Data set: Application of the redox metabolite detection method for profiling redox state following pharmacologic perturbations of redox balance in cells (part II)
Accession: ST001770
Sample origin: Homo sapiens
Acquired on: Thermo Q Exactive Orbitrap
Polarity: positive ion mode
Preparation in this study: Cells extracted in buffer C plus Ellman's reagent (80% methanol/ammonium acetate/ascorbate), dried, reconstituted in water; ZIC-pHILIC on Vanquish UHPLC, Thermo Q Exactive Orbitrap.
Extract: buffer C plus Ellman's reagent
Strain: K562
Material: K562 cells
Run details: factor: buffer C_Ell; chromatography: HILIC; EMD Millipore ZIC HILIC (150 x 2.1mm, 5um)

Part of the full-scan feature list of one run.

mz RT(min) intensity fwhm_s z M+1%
427.064 11.39 5.6e4 9 - -
209.153 11.39 5.2e4 11 - -
484.276 11.43 1.0e6 15 1 32
237.196 11.43 1.1e5 218 - -
260.052 11.43 1.1e5 13 - -
204.147 11.43 1.1e5 20 - -
490.993 11.43 8.7e4 9 - -
391.043 11.43 8.5e4 15 - -
469.011 11.43 7.8e4 9 - -
400.243 11.43 7.8e4 163 - -
203.140 11.43 6.7e4 13 - -
291.639 11.43 5.9e4 46 - -
210.196 11.43 5.0e4 11 - -
150.027 11.43 4.9e4 39 - -
746.098 11.46 6.0e5 17 1 25
140.995 11.46 4.1e5 17 - -
404.025 11.46 2.9e5 20 - -
370.073 11.46 2.6e5 13 - -
243.073 11.46 2.4e5 24 - -
373.050 11.46 9.3e4 17 - -
204.027 11.46 8.2e4 15 - -
262.139 11.46 7.5e4 24 - -
238.180 11.46 6.1e4 155 - -
368.063 11.46 5.7e4 9 - -
415.211 11.46 5.1e4 15 - -
442.146 11.50 7.7e5 15 1 17
208.982 11.50 5.3e5 20 - -
295.093 11.50 2.2e5 13 - -
340.267 11.50 2.2e5 100 - -
290.145 11.50 2.2e5 15 - -
230.964 11.50 2.1e5 17 - -
768.077 11.50 1.0e5 13 - -
373.552 11.50 8.0e4 13 - -
374.155 11.50 6.7e4 13 - -
265.055 11.50 6.1e4 20 - -
384.402 11.50 5.7e4 24 - -
177.091 11.50 5.6e4 72 - -
488.358 11.50 5.4e4 28 - -
313.063 11.50 5.2e4 9 - -
263.087 11.53 1.3e5 26 - -
244.190 11.53 1.1e5 220 - -
189.179 11.53 1.0e5 63 - -
336.139 11.53 9.3e4 11 - -
291.082 11.53 8.0e4 9 - -
617.697 11.53 6.4e4 11 - -
253.102 11.53 6.2e4 20 - -
395.123 11.53 5.1e4 9 - -
304.161 11.57 2.9e5 15 - -
206.055 11.57 1.5e5 44 - -
464.128 11.57 1.2e5 15 - -
252.992 11.57 1.1e5 17 - -
276.155 11.57 8.8e4 11 - -
328.940 11.57 5.5e4 15 - -
136.931 11.57 5.2e4 35 - -
142.948 11.61 6.0e5 24 - -
645.130 11.61 4.9e5 15 1 27
323.069 11.61 2.5e5 17 - -
618.198 11.61 1.8e5 41 - -
706.368 11.61 1.6e5 15 - -
181.008 11.61 1.3e5 20 - -
667.113 11.61 1.1e5 13 - -
705.938 11.61 1.0e5 17 - -
380.857 11.61 8.1e4 15 - -
382.865 11.61 7.4e4 15 - -
372.951 11.61 6.5e4 15 - -
360.139 11.61 6.2e4 9 - -
144.138 11.61 5.0e4 15 - -
262.906 11.64 2.5e5 22 - -
192.050 11.64 1.9e5 15 - -
203.006 11.64 6.2e4 28 - -
240.924 11.64 5.7e4 20 - -
174.128 11.64 5.7e4 61 - -
452.843 11.64 5.6e4 11 - -
300.891 11.64 5.5e4 15 - -
430.861 11.64 5.3e4 17 - -
340.080 11.68 1.8e5 13 - -
164.930 11.68 1.1e5 24 - -
275.934 11.68 6.1e4 20 - -
467.996 11.72 2.2e5 20 - -
489.964 11.72 6.2e4 13 - -
371.265 11.72 6.2e4 15 - -
143.039 11.72 6.0e4 28 - -
177.113 11.72 5.1e4 33 - -
290.098 11.72 4.9e4 15 - -
617.822 11.75 1.8e5 48 - -
706.225 11.75 1.7e5 28 - -
201.984 11.75 7.1e4 11 - -
212.086 11.75 7.0e4 9 - -
190.971 11.79 1.9e5 11 - -
173.103 11.79 6.8e4 15 - -
168.990 11.83 4.1e5 13 - -
234.077 11.83 3.8e5 33 - -
238.038 11.83 3.6e5 13 - -
158.165 11.83 3.3e5 24 - -
657.122 11.83 2.8e5 13 1 26
618.073 11.83 2.4e5 46 - -
150.979 11.83 2.1e5 13 - -
129.139 11.83 2.0e5 22 - -
212.953 11.83 1.9e5 11 - -
309.165 11.83 1.8e5 17 - -
651.107 11.83 1.2e5 11 - -
749.081 11.83 1.1e5 13 - -
184.064 11.83 9.4e4 7 - -
112.112 11.83 7.0e4 11 - -
679.104 11.83 5.7e4 9 - -
192.005 11.83 5.5e4 9 - -
454.096 11.86 4.0e5 13 1 21
259.092 11.86 2.9e5 13 - -
147.113 11.86 2.8e5 13 - -
669.078 11.86 1.4e5 13 - -
619.165 11.86 9.9e4 13 - -
476.078 11.86 8.6e4 9 - -
671.073 11.86 8.2e4 9 - -
212.105 11.86 7.7e4 17 - -
612.069 11.86 6.2e4 11 - -
277.102 11.90 9.9e5 13 1 11
308.081 11.90 2.4e5 11 2 29
617.947 11.90 2.4e5 44 - -
590.089 11.90 2.4e5 13 1 20
130.086 11.90 1.7e5 13 - -
484.116 11.90 1.5e5 13 - -
298.187 11.90 9.2e4 13 - -
164.128 11.90 7.6e4 33 - -
129.102 11.90 6.4e4 15 - -
194.117 11.93 1.7e5 235 - -
706.082 11.93 1.2e5 52 - -
712.078 11.93 9.5e4 13 - -
250.188 11.93 5.9e4 37 - -
262.050 11.97 3.5e5 28 - -
620.899 11.97 1.7e5 20 - -
322.076 11.97 1.0e5 11 - -
184.082 11.97 9.2e4 22 - -
285.069 11.97 7.0e4 17 - -
139.018 11.97 6.7e4 65 - -
702.897 11.97 6.6e4 9 - -
724.874 11.97 5.7e4 17 - -
290.268 11.97 5.5e4 50 - -
74.060 11.97 5.0e4 37 - -
284.196 12.01 6.4e5 98 - -
194.084 12.01 4.1e5 161 - -
563.948 12.01 3.7e5 17 - -
524.955 12.01 3.1e5 17 1 29
383.399 12.01 2.1e5 96 1 24
522.921 12.01 1.7e5 20 - -
212.087 12.01 1.7e5 31 - -
499.002 12.01 1.6e5 17 - -
97.027 12.01 1.0e5 20 - -
257.153 12.01 8.7e4 20 - -
358.233 12.01 8.7e4 65 - -
528.923 12.01 8.0e4 11 - -
193.133 12.01 6.8e4 76 - -
123.117 12.01 5.6e4 22 - -
718.875 12.01 5.5e4 9 - -
372.065 12.01 5.5e4 13 - -
620.435 12.01 5.2e4 15 - -
547.971 12.04 7.3e5 17 1 23
523.971 12.04 3.6e5 17 1 22
968.942 12.04 3.1e5 15 - -
604.922 12.04 2.9e5 17 1 27
405.009 12.04 2.0e5 20 - -
212.084 12.04 1.6e5 33 - -
540.933 12.04 1.4e5 13 - -
184.065 12.04 1.3e5 35 - -
626.902 12.04 1.1e5 22 - -
985.969 12.04 8.8e4 15 - -
742.989 12.04 7.3e4 11 - -
474.992 12.04 6.5e4 11 - -
265.179 12.04 6.3e4 46 - -
253.102 12.04 6.0e4 9 - -
209.153 12.04 5.5e4 24 - -
172.133 12.04 5.4e4 87 - -
225.196 12.04 4.9e4 13 - -
444.031 12.08 6.0e5 33 - -
990.918 12.08 1.8e5 15 1 32
422.035 12.08 1.7e5 20 - -
288.083 12.08 1.4e5 15 - -
97.029 12.08 1.2e5 20 - -
191.164 12.08 1.2e5 228 - -
215.094 12.08 7.1e4 39 - -
271.053 12.08 6.6e4 15 - -
251.185 12.08 6.2e4 131 - -
227.066 12.08 5.9e4 13 - -
231.061 12.08 5.9e4 9 - -
325.042 12.08 5.6e4 13 - -
277.031 12.12 3.7e5 20 - -
621.938 12.12 3.5e5 13 1 23
322.089 12.12 3.2e5 15 - -
212.043 12.12 2.6e5 17 - -
637.915 12.12 1.6e5 11 - -
204.086 12.12 1.2e5 22 - -
417.969 12.12 1.2e5 20 - -
642.874 12.12 1.1e5 20 - -
530.033 12.12 1.1e5 20 - -
235.169 12.12 9.8e4 187 - -
648.888 12.12 8.5e4 17 - -
466.013 12.12 6.1e4 26 - -
711.125 12.12 5.9e4 13 - -
145.049 12.12 5.5e4 48 - -
776.947 12.12 5.5e4 9 - -
538.163 12.12 5.3e4 9 - -
